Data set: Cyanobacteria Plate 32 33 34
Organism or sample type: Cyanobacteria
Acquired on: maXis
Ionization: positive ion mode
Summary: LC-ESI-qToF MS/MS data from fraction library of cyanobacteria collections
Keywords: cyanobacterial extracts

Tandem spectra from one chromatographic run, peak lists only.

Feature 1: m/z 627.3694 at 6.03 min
ProductMz | INTENSITY
488.147 | 100.0
627.370 | 71.7
532.139 | 31.2
349.050 | 28.3
497.306 | 19.6
531.147 | 15.0
625.272 | 12.9
624.251 | 11.8
329.062 | 11.1
459.108 | 10.1

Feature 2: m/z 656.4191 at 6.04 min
ProductMz | INTENSITY
313.274 | 100.0
425.323 | 40.6
314.275 | 17.3
569.366 | 11.8
187.094 | 11.4
443.334 | 11.0
331.139 | 9.4
569.324 | 9.4
624.253 | 9.3
426.331 | 8.1

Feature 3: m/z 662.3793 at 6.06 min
ProductMz | INTENSITY
662.379 | 100.0
569.330 | 83.1
315.106 | 62.4
497.309 | 58.8
343.136 | 45.6
570.337 | 30.4
571.342 | 25.6
498.305 | 22.3
415.157 | 15.9
185.041 | 15.1

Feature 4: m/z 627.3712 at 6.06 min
ProductMz | INTENSITY
488.146 | 100.0
627.370 | 100.0
227.132 | 32.5
624.250 | 28.1
497.308 | 24.0
532.132 | 22.8
472.128 | 18.4
97.027 | 18.1
349.052 | 17.3
488.221 | 16.5

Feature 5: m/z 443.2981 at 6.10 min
ProductMz | INTENSITY
443.297 | 100.0
313.273 | 33.7
187.098 | 14.8
314.276 | 9.0
425.328 | 8.0
426.322 | 6.3
427.308 | 6.3
163.082 | 6.2
167.051 | 6.1
441.194 | 5.9

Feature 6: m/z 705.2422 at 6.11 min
ProductMz | INTENSITY
705.243 | 100.0
645.221 | 14.6
420.046 | 12.8
502.162 | 10.4
546.165 | 9.1
376.051 | 8.8
562.186 | 8.4
599.231 | 7.1
519.121 | 7.0
488.148 | 7.0

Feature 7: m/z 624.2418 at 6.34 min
ProductMz | INTENSITY
497.135 | 100.0
357.105 | 66.8
212.031 | 51.4
624.243 | 37.4
311.099 | 34.6
451.129 | 31.5
622.028 | 22.8
498.136 | 22.1
172.078 | 18.3
479.122 | 18.1

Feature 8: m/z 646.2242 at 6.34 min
ProductMz | INTENSITY
502.162 | 100.0
646.225 | 84.3
503.166 | 34.8
546.153 | 26.7
363.067 | 15.2
504.160 | 14.8
342.071 | 13.8
545.169 | 11.7
548.157 | 10.9
547.154 | 6.8

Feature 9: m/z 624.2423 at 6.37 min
ProductMz | INTENSITY
497.134 | 100.0
357.106 | 67.1
212.031 | 57.6
311.100 | 38.4
624.242 | 36.0
451.130 | 28.9
498.136 | 21.8
172.079 | 19.3
352.061 | 18.0
195.005 | 13.6

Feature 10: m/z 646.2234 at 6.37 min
ProductMz | INTENSITY
502.163 | 100.0
646.223 | 75.4
503.164 | 36.4
546.154 | 28.2
643.366 | 17.6
504.158 | 16.6
505.162 | 10.5
363.068 | 9.8
644.369 | 6.6
545.168 | 6.6

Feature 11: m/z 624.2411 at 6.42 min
ProductMz | INTENSITY
622.027 | 100.0
497.134 | 92.2
357.103 | 48.0
212.032 | 42.6
498.135 | 42.0
624.238 | 38.7
311.099 | 33.4
451.127 | 27.0
621.231 | 22.4
313.272 | 18.2

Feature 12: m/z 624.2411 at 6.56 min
ProductMz | INTENSITY
622.028 | 100.0
497.133 | 83.3
212.030 | 41.6
624.244 | 40.1
357.106 | 39.6
311.099 | 36.8
195.006 | 28.6
172.079 | 27.2
451.128 | 26.6
540.003 | 25.6

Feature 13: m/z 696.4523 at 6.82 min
ProductMz | INTENSITY
313.273 | 100.0
465.359 | 54.3
466.361 | 25.8
467.368 | 19.9
314.273 | 19.4
227.129 | 12.6
219.100 | 10.0
609.407 | 9.9
111.082 | 9.1
153.096 | 9.1

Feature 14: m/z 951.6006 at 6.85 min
ProductMz | INTENSITY
951.602 | 100.0
891.576 | 10.1
892.586 | 8.6
831.555 | 7.5
893.580 | 5.4
215.143 | 4.2
119.086 | 3.8

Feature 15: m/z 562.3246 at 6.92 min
ProductMz | INTENSITY
365.198 | 100.0
147.046 | 49.6
366.200 | 31.2
189.093 | 25.5
562.324 | 23.9
239.093 | 22.2
145.066 | 15.6
191.074 | 12.5
323.153 | 12.1
161.098 | 11.5

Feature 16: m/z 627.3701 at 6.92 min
ProductMz | INTENSITY
627.369 | 100.0
313.271 | 43.4
371.133 | 24.6
314.274 | 19.4
465.356 | 16.7
467.374 | 14.8
371.166 | 12.7
497.309 | 11.8
239.241 | 11.2
624.243 | 10.6

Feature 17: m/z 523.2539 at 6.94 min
ProductMz | INTENSITY
523.254 | 100.0
323.175 | 2.8
147.068 | 1.4
521.341 | 0.9
147.046 | 0.8
521.304 | 0.8
241.097 | 0.7

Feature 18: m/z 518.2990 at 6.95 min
ProductMz | INTENSITY
321.172 | 100.0
145.067 | 33.5
322.174 | 31.0
147.047 | 24.4
233.120 | 21.1
189.093 | 15.3
103.021 | 11.4
191.074 | 9.8
239.093 | 9.7
101.041 | 7.7

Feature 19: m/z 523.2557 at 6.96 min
ProductMz | INTENSITY
523.256 | 100.0
323.173 | 0.5

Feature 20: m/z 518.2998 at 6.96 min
ProductMz | INTENSITY
321.173 | 100.0
147.047 | 29.3
145.068 | 28.8
322.175 | 25.6
233.119 | 20.5
189.095 | 12.6
191.073 | 11.8
103.020 | 10.8
239.095 | 7.6
221.084 | 6.7

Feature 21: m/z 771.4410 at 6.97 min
ProductMz | INTENSITY
771.441 | 100.0
735.462 | 4.8
143.086 | 3.3
151.111 | 2.5
141.057 | 2.4
145.100 | 2.4
313.272 | 2.1
736.471 | 2.0
769.413 | 2.0
369.230 | 1.9

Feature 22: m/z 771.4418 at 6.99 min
ProductMz | INTENSITY
771.442 | 100.0
313.277 | 3.1
181.119 | 2.8
735.464 | 2.8
149.097 | 2.1
135.082 | 1.9
297.137 | 1.9
469.351 | 1.8
470.353 | 1.7
277.145 | 1.6

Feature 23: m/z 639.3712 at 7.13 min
ProductMz | INTENSITY
639.370 | 100.0
313.271 | 7.5
497.304 | 5.9
383.131 | 5.8
314.286 | 4.7
341.084 | 4.5
479.267 | 3.5
637.374 | 3.4
425.326 | 3.3
165.109 | 2.9

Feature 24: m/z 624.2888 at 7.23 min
ProductMz | INTENSITY
622.028 | 100.0
561.249 | 55.0
624.288 | 51.3
563.261 | 32.8
562.250 | 25.6
313.270 | 18.2
540.007 | 15.8
393.967 | 14.9
564.260 | 14.2
425.326 | 13.3

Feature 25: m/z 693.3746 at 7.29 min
ProductMz | INTENSITY
693.378 | 100.0
171.063 | 15.7
155.066 | 14.0
142.058 | 9.8
243.120 | 9.6
141.051 | 7.0
497.312 | 6.0
232.089 | 5.4
127.037 | 4.8
237.105 | 4.8

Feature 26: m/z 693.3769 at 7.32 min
ProductMz | INTENSITY
693.377 | 100.0
155.068 | 9.3
171.062 | 9.2
127.037 | 7.5
142.060 | 5.4
243.119 | 4.3
259.114 | 3.9
200.101 | 3.0
215.087 | 2.7
232.093 | 2.3

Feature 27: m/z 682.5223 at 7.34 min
ProductMz | INTENSITY
682.521 | 100.0
679.397 | 46.9
680.404 | 24.6
331.266 | 10.4
557.376 | 9.3
418.260 | 8.5
151.070 | 8.5
497.317 | 8.5
313.276 | 8.1
505.349 | 6.7

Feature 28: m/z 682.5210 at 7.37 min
ProductMz | INTENSITY
682.521 | 100.0
679.403 | 30.1
680.409 | 23.8
361.205 | 14.3
557.382 | 13.3
558.378 | 8.0
274.126 | 7.5
362.200 | 7.5
619.375 | 5.9
497.365 | 5.7

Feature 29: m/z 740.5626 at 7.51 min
ProductMz | INTENSITY
740.564 | 100.0
439.321 | 6.8
737.398 | 5.1
738.453 | 5.1
738.378 | 4.3
563.382 | 4.2
135.080 | 3.6
393.238 | 3.6
378.305 | 3.3

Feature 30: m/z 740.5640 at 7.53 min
ProductMz | INTENSITY
740.563 | 100.0
738.412 | 3.3
305.172 | 2.6
639.369 | 2.3
301.086 | 2.2
313.278 | 1.9
135.078 | 1.7
737.389 | 1.7

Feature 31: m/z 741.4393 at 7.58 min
ProductMz | INTENSITY
741.436 | 100.0
569.329 | 26.7
497.308 | 16.5
637.394 | 15.1
301.090 | 14.6
710.424 | 13.2
373.110 | 11.3
678.429 | 8.9
313.274 | 8.6
415.157 | 8.2

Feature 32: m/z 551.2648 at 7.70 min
ProductMz | INTENSITY
551.265 | 100.0
533.256 | 16.9
463.210 | 11.6
549.375 | 11.3
460.221 | 5.8
474.244 | 5.3
435.220 | 4.5
449.235 | 4.2
450.237 | 4.2
423.215 | 4.1

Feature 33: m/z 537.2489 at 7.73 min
ProductMz | INTENSITY
537.251 | 100.0
509.255 | 23.0
449.195 | 14.1
510.256 | 13.6
437.233 | 12.8
435.220 | 10.6
481.257 | 9.6
327.195 | 9.1
436.230 | 7.6
451.209 | 7.5

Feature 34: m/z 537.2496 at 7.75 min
ProductMz | INTENSITY
537.248 | 100.0
509.256 | 32.5
449.193 | 11.0
437.230 | 10.1
421.199 | 9.2
407.223 | 6.8
313.268 | 6.5
508.213 | 6.4
409.241 | 5.4
435.213 | 5.2

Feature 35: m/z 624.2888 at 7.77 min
ProductMz | INTENSITY
561.250 | 100.0
624.290 | 46.0
622.028 | 33.6
562.252 | 24.6
563.259 | 15.5
313.272 | 13.2
517.253 | 13.2
533.254 | 8.5
487.247 | 5.7
515.244 | 5.7

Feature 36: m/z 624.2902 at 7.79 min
ProductMz | INTENSITY
561.249 | 100.0
624.290 | 63.2
562.253 | 39.8
622.029 | 27.9
563.261 | 17.2
517.260 | 15.3
313.272 | 9.5
564.266 | 8.4
487.249 | 7.4
371.181 | 6.7

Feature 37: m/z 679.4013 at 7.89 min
ProductMz | INTENSITY
679.403 | 100.0
423.154 | 10.2
497.308 | 9.1
205.082 | 7.5
498.309 | 7.0
479.362 | 6.0
239.128 | 5.4
465.358 | 5.4
313.272 | 5.0

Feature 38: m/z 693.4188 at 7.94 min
ProductMz | INTENSITY
693.417 | 100.0
497.307 | 27.3
437.173 | 11.0
498.318 | 7.5
313.273 | 6.2
219.104 | 5.9
437.248 | 5.7
689.454 | 4.2
237.146 | 3.7
179.105 | 3.3

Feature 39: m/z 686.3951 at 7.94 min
ProductMz | INTENSITY
686.395 | 100.0
313.271 | 23.1
491.372 | 22.4
149.064 | 7.6
492.377 | 6.6
253.142 | 6.4
314.276 | 6.4
684.376 | 5.9
188.049 | 5.8
392.223 | 5.6

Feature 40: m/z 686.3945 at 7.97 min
ProductMz | INTENSITY
686.394 | 100.0
491.371 | 66.0
313.271 | 43.1
133.097 | 32.9
147.080 | 21.8
684.352 | 21.8
492.376 | 21.3
149.056 | 18.2
253.145 | 16.6

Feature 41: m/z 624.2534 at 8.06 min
ProductMz | INTENSITY
622.030 | 100.0
565.241 | 25.8
624.258 | 25.7
538.257 | 25.6
451.215 | 20.4
491.206 | 19.2
313.273 | 19.0
540.010 | 17.0
466.234 | 16.8
452.214 | 16.6

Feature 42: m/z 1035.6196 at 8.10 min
ProductMz | INTENSITY
1035.622 | 100.0
975.597 | 20.4
976.596 | 12.6
977.590 | 6.8
973.581 | 5.4
978.607 | 5.3
193.158 | 4.8
915.573 | 4.8

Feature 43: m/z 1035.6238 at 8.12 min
ProductMz | INTENSITY
1035.619 | 100.0
975.596 | 11.9
977.605 | 7.2
976.608 | 6.2
767.427 | 5.1
631.250 | 4.3
185.132 | 3.1

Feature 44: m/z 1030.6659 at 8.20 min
ProductMz | INTENSITY
975.604 | 100.0
599.479 | 71.6
815.568 | 56.8
1013.646 | 53.4
159.118 | 40.5
135.115 | 35.1
617.488 | 34.6
187.146 | 30.6
147.118 | 29.5
935.597 | 28.7

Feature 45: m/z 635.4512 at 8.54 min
ProductMz | INTENSITY
552.273 | 100.0
479.244 | 53.9
537.253 | 45.2
551.268 | 39.8
493.260 | 38.9
579.264 | 14.7
311.135 | 13.0
538.243 | 12.8
465.238 | 12.7
361.205 | 11.2

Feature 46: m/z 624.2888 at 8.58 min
ProductMz | INTENSITY
624.289 | 100.0
549.249 | 84.7
531.238 | 52.7
622.030 | 46.0
559.233 | 41.8
591.258 | 36.4
485.232 | 29.8
550.252 | 26.9
515.242 | 25.4
521.255 | 18.3

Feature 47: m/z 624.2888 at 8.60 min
ProductMz | INTENSITY
624.287 | 100.0
549.248 | 95.4
531.238 | 72.5
591.257 | 50.1
559.232 | 45.2
485.233 | 43.3
622.028 | 40.2
550.252 | 34.8
515.243 | 30.9
592.266 | 30.5

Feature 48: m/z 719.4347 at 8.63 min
ProductMz | INTENSITY
719.432 | 100.0
497.308 | 36.9
498.307 | 12.5
245.114 | 8.3
267.165 | 8.0
463.186 | 7.1
518.406 | 7.0
523.470 | 5.9
205.078 | 5.8
314.273 | 5.7

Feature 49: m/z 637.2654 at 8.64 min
ProductMz | INTENSITY
637.267 | 100.0
550.257 | 71.2
551.261 | 35.1
492.248 | 20.2
563.228 | 17.2
491.245 | 16.3
502.231 | 8.5
552.268 | 8.2
501.228 | 8.1
564.234 | 7.7

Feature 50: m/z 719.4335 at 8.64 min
ProductMz | INTENSITY
719.432 | 100.0
497.311 | 23.9
313.273 | 15.2
463.195 | 11.0
498.302 | 9.7
127.043 | 6.4
366.248 | 6.2
314.281 | 6.0
245.121 | 4.3
109.030 | 4.1

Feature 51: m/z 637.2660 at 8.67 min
ProductMz | INTENSITY
637.264 | 100.0
550.256 | 81.6
551.261 | 28.1
491.242 | 23.4
502.235 | 13.5
552.270 | 13.4
492.249 | 12.7
501.229 | 11.9
535.231 | 10.7
563.223 | 9.5

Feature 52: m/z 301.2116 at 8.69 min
ProductMz | INTENSITY
301.211 | 100.0
258.251 | 66.8
257.245 | 23.1
276.260 | 22.2
240.241 | 15.9
259.253 | 15.7
275.254 | 10.2
222.233 | 8.1
277.260 | 7.9
239.244 | 6.4

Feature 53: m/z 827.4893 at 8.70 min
ProductMz | INTENSITY
827.489 | 100.0
825.473 | 47.6
781.451 | 17.5
739.405 | 17.0
619.309 | 15.4
301.090 | 13.0
782.452 | 12.5
493.275 | 12.2
185.040 | 11.5
659.339 | 11.2

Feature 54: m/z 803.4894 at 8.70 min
ProductMz | INTENSITY
803.490 | 100.0
801.472 | 60.4
497.306 | 25.2
701.387 | 23.6
313.275 | 14.2
330.174 | 10.8
801.577 | 10.7
517.279 | 10.3
383.175 | 9.9
159.120 | 9.0

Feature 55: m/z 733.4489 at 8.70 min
ProductMz | INTENSITY
733.449 | 100.0
313.275 | 13.4
497.307 | 12.9
259.130 | 10.0
498.308 | 8.6
477.207 | 8.2
401.285 | 7.1
185.038 | 5.9
331.279 | 5.8
137.132 | 5.6

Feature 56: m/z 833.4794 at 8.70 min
ProductMz | INTENSITY
833.476 | 100.0
313.273 | 32.0
497.309 | 21.5
517.277 | 15.8
777.495 | 12.2
531.257 | 12.0
603.453 | 10.0
314.275 | 9.6
735.428 | 9.3
175.112 | 7.9

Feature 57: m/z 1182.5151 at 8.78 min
ProductMz | INTENSITY
589.245 | 100.0
593.276 | 81.7
590.247 | 51.3
594.279 | 29.2
591.248 | 28.8
595.279 | 8.2
587.228 | 7.2
592.254 | 5.6
1179.481 | 2.9
588.222 | 2.7

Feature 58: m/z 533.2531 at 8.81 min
ProductMz | INTENSITY
533.255 | 100.0
507.272 | 23.1
435.252 | 22.3
434.242 | 14.2
508.277 | 12.6
463.283 | 11.7
447.217 | 11.6
474.240 | 11.5
460.225 | 8.9
505.259 | 8.7

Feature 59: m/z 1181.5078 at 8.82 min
ProductMz | INTENSITY
593.277 | 100.0
594.278 | 30.5
589.244 | 11.6
591.253 | 7.2
590.244 | 6.2
587.229 | 6.2
588.227 | 4.9
533.260 | 3.5
595.279 | 3.1
594.387 | 2.5

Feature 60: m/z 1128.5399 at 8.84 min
ProductMz | INTENSITY
535.269 | 100.0
593.274 | 55.0
536.272 | 44.3
533.255 | 24.7
594.278 | 16.5
534.257 | 10.3
595.278 | 7.9
537.273 | 6.7
589.247 | 2.7

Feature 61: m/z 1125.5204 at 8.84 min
ProductMz | INTENSITY
535.269 | 100.0
593.275 | 38.5
536.272 | 33.0
533.255 | 17.1
594.277 | 15.6
589.243 | 7.6
534.258 | 7.1
537.277 | 4.9
590.245 | 3.1
587.224 | 2.2

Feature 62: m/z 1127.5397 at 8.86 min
ProductMz | INTENSITY
535.271 | 100.0
593.275 | 48.9
536.273 | 38.2
594.279 | 17.5
533.253 | 7.7
537.274 | 6.7
590.246 | 4.5
534.263 | 4.0
589.244 | 3.7
595.286 | 3.3

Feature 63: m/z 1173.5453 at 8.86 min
ProductMz | INTENSITY
535.270 | 100.0
639.283 | 73.0
640.284 | 41.0
536.274 | 31.7
641.288 | 8.0
537.279 | 7.1
638.259 | 4.2
580.262 | 4.0
534.261 | 3.6
565.241 | 3.4

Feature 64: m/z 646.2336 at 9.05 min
ProductMz | INTENSITY
643.232 | 100.0
644.236 | 69.0
646.234 | 27.2
625.219 | 11.7
519.198 | 11.6
565.198 | 9.6
593.195 | 8.2
537.203 | 7.6
520.193 | 7.6
626.224 | 7.1

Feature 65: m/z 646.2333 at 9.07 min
ProductMz | INTENSITY
643.233 | 100.0
644.235 | 76.0
646.231 | 28.5
584.218 | 16.5
519.190 | 14.8
625.228 | 11.8
627.218 | 11.1
539.205 | 9.7
594.195 | 9.0
556.219 | 8.4

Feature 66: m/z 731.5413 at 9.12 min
ProductMz | INTENSITY
200.164 | 100.0
731.537 | 30.4
714.513 | 25.9
313.273 | 10.7
401.288 | 10.0
156.135 | 10.0
201.168 | 7.7
716.520 | 7.1
715.522 | 6.0
144.100 | 5.9

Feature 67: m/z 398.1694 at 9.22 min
ProductMz | INTENSITY
188.052 | 100.0
189.057 | 14.4
190.050 | 7.3
296.294 | 5.4
398.172 | 5.2
173.028 | 5.0
174.032 | 4.6
186.037 | 4.5
254.098 | 3.6
172.094 | 3.5

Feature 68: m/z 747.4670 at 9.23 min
ProductMz | INTENSITY
747.462 | 100.0
313.273 | 45.0
497.306 | 29.2
491.222 | 17.7
314.276 | 14.0
273.139 | 11.8
498.309 | 11.4
239.234 | 10.6
127.041 | 8.6
243.084 | 8.5

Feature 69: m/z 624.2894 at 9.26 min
ProductMz | INTENSITY
624.288 | 100.0
545.253 | 95.9
622.028 | 47.0
573.248 | 40.2
605.279 | 38.2
546.256 | 33.6
606.278 | 17.3
574.252 | 16.5
535.271 | 15.5
485.230 | 13.4

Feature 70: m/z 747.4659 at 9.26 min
ProductMz | INTENSITY
747.465 | 100.0
497.310 | 36.3
313.272 | 18.8
491.227 | 14.3
314.276 | 9.5
585.453 | 8.9
498.312 | 8.9
273.143 | 6.6
285.235 | 6.4
243.079 | 4.9

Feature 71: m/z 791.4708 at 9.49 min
ProductMz | INTENSITY
791.474 | 100.0
489.245 | 40.8
543.296 | 28.1
789.505 | 16.6
243.085 | 12.1
490.247 | 9.8
314.275 | 9.6
608.442 | 9.4
467.273 | 8.9
313.273 | 8.3

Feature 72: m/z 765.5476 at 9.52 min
ProductMz | INTENSITY
765.547 | 100.0
313.274 | 23.9
497.309 | 15.2
509.315 | 12.2
239.235 | 10.9
314.280 | 9.4
135.116 | 7.4
173.043 | 6.9
257.189 | 6.6
307.200 | 6.5

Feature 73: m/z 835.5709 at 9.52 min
ProductMz | INTENSITY
216.141 | 100.0
835.562 | 16.9
217.144 | 16.6
765.548 | 8.9
833.538 | 8.7
160.079 | 6.5
751.433 | 6.5
766.551 | 6.5
218.135 | 6.0
314.277 | 5.3

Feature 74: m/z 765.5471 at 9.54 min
ProductMz | INTENSITY
765.547 | 100.0
313.274 | 25.5
497.310 | 18.8
763.490 | 15.6
509.307 | 14.3
564.502 | 12.6
601.445 | 11.5
145.050 | 8.6
498.307 | 8.6
315.278 | 8.5

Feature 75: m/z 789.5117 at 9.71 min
ProductMz | INTENSITY
789.510 | 100.0
787.497 | 35.3
497.308 | 30.7
498.309 | 8.2
313.273 | 7.2
533.268 | 5.5
313.177 | 5.3
315.194 | 5.0
531.257 | 4.5
339.286 | 3.7

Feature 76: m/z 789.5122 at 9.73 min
ProductMz | INTENSITY
789.512 | 100.0
497.308 | 37.3
313.272 | 11.2
533.272 | 10.7
787.494 | 10.2
498.314 | 9.1
314.279 | 4.9
239.234 | 4.7
315.188 | 4.6
531.257 | 3.5

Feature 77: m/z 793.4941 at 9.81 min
ProductMz | INTENSITY
790.513 | 100.0
789.510 | 75.4
791.517 | 49.6
497.309 | 37.7
793.496 | 31.3
313.275 | 18.5
499.314 | 18.1
498.316 | 14.9
534.271 | 12.4
570.329 | 8.4

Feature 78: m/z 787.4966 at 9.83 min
ProductMz | INTENSITY
787.496 | 100.0
497.308 | 46.0
313.274 | 22.8
313.176 | 17.9
498.313 | 16.8
531.257 | 12.1
587.462 | 9.4
314.276 | 7.9
533.270 | 7.3
588.466 | 6.7

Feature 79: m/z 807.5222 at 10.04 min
ProductMz | INTENSITY
807.521 | 100.0
497.307 | 54.5
719.433 | 47.7
805.503 | 33.7
569.331 | 25.9
413.264 | 23.9
313.271 | 18.6
720.436 | 17.8
498.310 | 15.5
721.428 | 14.9

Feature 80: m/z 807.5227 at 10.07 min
ProductMz | INTENSITY
807.523 | 100.0
719.435 | 60.2
497.309 | 38.0
313.275 | 25.9
720.438 | 24.3
569.332 | 19.6
805.504 | 14.8
570.337 | 13.5
638.395 | 11.9
301.091 | 10.4

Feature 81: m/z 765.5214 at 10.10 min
ProductMz | INTENSITY
313.272 | 100.0
314.277 | 37.5
585.453 | 33.8
586.456 | 19.1
465.354 | 17.6
309.242 | 15.6
603.458 | 14.7
587.469 | 12.9
334.240 | 12.7
175.126 | 11.2

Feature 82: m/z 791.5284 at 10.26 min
ProductMz | INTENSITY
791.528 | 100.0
313.272 | 57.9
789.513 | 45.3
497.308 | 35.7
498.310 | 14.6
339.290 | 12.9
187.150 | 12.6
314.279 | 11.9
283.207 | 11.8
517.279 | 11.6

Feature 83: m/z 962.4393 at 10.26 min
ProductMz | INTENSITY
962.438 | 100.0
555.244 | 11.2
926.457 | 9.7
792.533 | 9.3
928.467 | 8.2
426.307 | 6.7
233.173 | 6.5
556.238 | 5.8
117.092 | 4.4
317.103 | 4.2

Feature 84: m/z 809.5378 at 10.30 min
ProductMz | INTENSITY
809.536 | 100.0
807.523 | 64.9
497.305 | 43.1
639.371 | 35.0
721.447 | 34.0
313.273 | 31.2
569.330 | 20.7
583.341 | 15.5
640.372 | 12.2
791.518 | 12.0

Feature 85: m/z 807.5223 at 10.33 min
ProductMz | INTENSITY
639.372 | 100.0
807.524 | 76.2
497.308 | 57.8
640.374 | 36.0
313.275 | 35.2
569.329 | 25.5
721.451 | 25.1
314.277 | 18.2
591.499 | 14.4
641.382 | 13.3

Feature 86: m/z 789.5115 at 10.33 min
ProductMz | INTENSITY
789.512 | 100.0
309.241 | 68.5
497.307 | 41.7
611.470 | 36.0
313.271 | 33.7
787.494 | 23.4
335.259 | 22.0
285.221 | 20.6
333.244 | 18.8
161.132 | 14.0

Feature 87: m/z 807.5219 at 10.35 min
ProductMz | INTENSITY
807.518 | 100.0
639.372 | 58.3
497.307 | 28.7
313.272 | 27.1
569.327 | 21.3
805.586 | 19.0
640.373 | 18.8
721.448 | 17.3
507.405 | 14.7
373.108 | 14.4

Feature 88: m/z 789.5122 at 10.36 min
ProductMz | INTENSITY
789.513 | 100.0
335.260 | 31.1
497.310 | 30.8
611.461 | 25.6
309.241 | 24.7
333.242 | 23.9
313.275 | 19.7
612.473 | 19.2
121.100 | 15.3
161.130 | 13.5

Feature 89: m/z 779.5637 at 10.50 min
ProductMz | INTENSITY
779.567 | 100.0
777.549 | 21.3
497.307 | 7.5
127.037 | 6.6
777.491 | 5.6
402.293 | 5.4
401.289 | 5.2
392.295 | 5.0
585.462 | 4.5
615.482 | 4.4

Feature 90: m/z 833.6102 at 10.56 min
ProductMz | INTENSITY
833.611 | 100.0
515.370 | 16.8
771.615 | 16.6
577.368 | 14.6
533.382 | 13.9
789.625 | 12.8
772.613 | 12.6
127.035 | 7.9
375.253 | 6.1
319.187 | 5.9

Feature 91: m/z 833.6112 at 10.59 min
ProductMz | INTENSITY
833.613 | 100.0
515.373 | 23.8
771.615 | 17.9
772.618 | 17.7
577.370 | 17.4
319.188 | 13.6
393.266 | 9.9
117.089 | 9.5
375.248 | 9.5
131.084 | 8.8

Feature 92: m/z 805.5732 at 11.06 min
ProductMz | INTENSITY
805.572 | 100.0
523.323 | 16.7
497.306 | 15.9
339.289 | 14.9
803.531 | 13.5
340.297 | 8.5
175.135 | 7.6
265.170 | 7.6
549.304 | 7.6
101.061 | 7.2

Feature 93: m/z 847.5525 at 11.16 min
ProductMz | INTENSITY
779.563 | 100.0
780.569 | 46.1
523.322 | 18.5
781.572 | 14.8
801.555 | 10.6
497.302 | 9.2
845.670 | 8.4
101.059 | 7.3
621.429 | 6.7
159.105 | 5.7

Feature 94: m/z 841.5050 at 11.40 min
ProductMz | INTENSITY
773.518 | 100.0
774.518 | 48.2
497.308 | 29.4
775.516 | 17.7
517.275 | 15.1
795.498 | 11.4
796.493 | 10.4
498.316 | 8.7
709.463 | 6.1
841.503 | 5.8

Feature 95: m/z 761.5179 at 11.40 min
ProductMz | INTENSITY
761.518 | 100.0
497.305 | 27.6
505.274 | 17.5
313.277 | 12.5
97.075 | 12.3
686.436 | 9.4
685.437 | 8.2
663.468 | 7.9
314.281 | 7.2
614.448 | 7.1

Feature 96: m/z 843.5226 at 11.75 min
ProductMz | INTENSITY
775.535 | 100.0
776.538 | 60.0
497.309 | 22.2
777.546 | 14.1
519.290 | 12.8
797.517 | 8.2
773.515 | 6.9
779.567 | 6.7
841.616 | 5.5
498.317 | 5.3

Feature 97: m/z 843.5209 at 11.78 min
ProductMz | INTENSITY
775.533 | 100.0
776.536 | 41.2
497.306 | 22.5
777.537 | 14.0
797.518 | 8.6
498.307 | 8.4
841.697 | 7.8
519.291 | 7.3
779.544 | 5.4
323.194 | 4.4

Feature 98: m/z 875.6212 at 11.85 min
ProductMz | INTENSITY
875.626 | 100.0
619.383 | 19.3
557.383 | 15.1
803.569 | 14.9
361.198 | 14.1
362.201 | 11.0
558.385 | 9.8
620.391 | 8.5
805.606 | 8.3
417.258 | 7.3

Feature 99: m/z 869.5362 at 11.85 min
ProductMz | INTENSITY
801.546 | 100.0
802.552 | 45.0
497.309 | 24.2
803.554 | 22.6
823.533 | 12.5
545.372 | 9.3
498.309 | 8.7
545.315 | 8.0
205.205 | 7.3
540.354 | 6.8

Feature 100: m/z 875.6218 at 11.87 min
ProductMz | INTENSITY
875.622 | 100.0
619.379 | 28.4
557.380 | 15.0
813.621 | 13.3
417.258 | 13.0
361.197 | 12.5
558.380 | 12.2
814.615 | 10.8
831.628 | 9.3
497.363 | 7.3

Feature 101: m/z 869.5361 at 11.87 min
ProductMz | INTENSITY
801.550 | 100.0
802.554 | 42.1
803.552 | 19.4
497.314 | 15.5
824.542 | 8.0
823.524 | 7.2
546.310 | 6.3
869.533 | 6.2
331.201 | 5.8
804.563 | 5.7

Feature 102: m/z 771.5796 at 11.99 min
ProductMz | INTENSITY
313.273 | 100.0
497.308 | 49.0
314.275 | 32.1
335.255 | 27.3
519.295 | 21.8
339.290 | 21.1
187.148 | 15.8
159.115 | 13.9
498.322 | 12.2
389.253 | 11.7

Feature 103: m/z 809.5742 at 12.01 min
ProductMz | INTENSITY
809.577 | 100.0
497.307 | 25.4
498.317 | 11.8
313.273 | 10.2
553.336 | 10.0
563.375 | 9.8
781.520 | 8.1
569.370 | 6.0
621.424 | 6.0
806.592 | 5.9

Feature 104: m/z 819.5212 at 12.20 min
ProductMz | INTENSITY
751.531 | 100.0
752.536 | 57.3
753.541 | 14.4
497.308 | 11.3
773.513 | 8.1
817.547 | 5.7
539.319 | 5.4
495.298 | 5.3
243.170 | 4.7
424.771 | 4.7

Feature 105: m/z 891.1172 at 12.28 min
ProductMz | INTENSITY
889.544 | 100.0
611.249 | 42.1
551.228 | 25.1
751.531 | 16.5
612.258 | 15.6
552.225 | 14.2
610.243 | 11.5
752.535 | 8.6
888.668 | 8.1
433.268 | 7.6

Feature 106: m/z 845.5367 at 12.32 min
ProductMz | INTENSITY
777.549 | 100.0
778.555 | 38.6
779.554 | 35.3
497.307 | 30.3
800.539 | 11.5
843.640 | 9.4
780.550 | 8.4
841.621 | 8.3
744.983 | 8.0
778.636 | 7.6

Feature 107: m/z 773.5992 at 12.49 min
ProductMz | INTENSITY
313.272 | 100.0
575.501 | 40.3
337.271 | 32.0
314.277 | 29.3
497.309 | 24.2
521.308 | 19.8
576.505 | 17.3
263.238 | 16.9
771.620 | 14.7
335.259 | 14.0
